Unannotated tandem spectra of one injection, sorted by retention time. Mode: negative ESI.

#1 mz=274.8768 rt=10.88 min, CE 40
55.9532 14
130.0178 48
131.0136 14
142.9257 100
242.8520 44
260.8630 49

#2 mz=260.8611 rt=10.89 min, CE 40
129.0213 37
130.0176 100
131.0139 46
142.9251 56
217.0353 24
218.0318 13
242.8509 23
243.0322 17
260.8619 32

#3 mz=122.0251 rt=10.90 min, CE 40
66.0351 41
89.0640 12
94.0302 82
101.1306 12
122.0253 100

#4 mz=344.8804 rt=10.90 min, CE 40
61.5240 13
109.5835 14
142.9250 100
344.8808 20

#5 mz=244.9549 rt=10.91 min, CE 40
142.9253 100
143.9259 7
244.9553 43

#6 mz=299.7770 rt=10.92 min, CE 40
62.6902 12
74.7271 10
87.4586 12
90.2099 13
177.4379 11
199.8513 100
203.6725 12
299.7762 39

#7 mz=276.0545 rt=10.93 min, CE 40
88.0124 22
130.0176 98
131.0140 100
142.9246 34
143.9251 30
144.0323 31
145.0294 53
232.0464 38
276.0533 78

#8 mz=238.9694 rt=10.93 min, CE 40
59.0140 100
116.9285 18
194.9058 7

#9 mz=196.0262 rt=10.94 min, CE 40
63.9233 32
65.9379 33
132.0136 100
133.0097 79
143.9458 34
176.0206 50
189.7893 40

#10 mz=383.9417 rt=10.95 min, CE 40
59.0141 100
131.0256 20
207.9803 25
221.0971 26
235.9733 31

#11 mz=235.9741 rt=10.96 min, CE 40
59.0140 100
191.9845 9
235.9741 5

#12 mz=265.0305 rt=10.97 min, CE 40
87.0539 12
101.1324 13
131.0145 17
133.0095 100
142.9254 38
172.9371 11
174.8309 11
221.0235 22
265.0316 40

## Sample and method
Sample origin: Mus musculus
MS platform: Thermo Q Exactive HF hybrid Orbitrap
Sample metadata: material: anterior cingulate cortex; genotype: wild type; strain: C57 (wild-type control for Shank3b); treatment: WT; chromatography: Reversed phase; Thermo Hypersil GOLD aQ (100 x 2.1mm,1.9um); sample source: Anterior Cingulate Cortex
Dataset: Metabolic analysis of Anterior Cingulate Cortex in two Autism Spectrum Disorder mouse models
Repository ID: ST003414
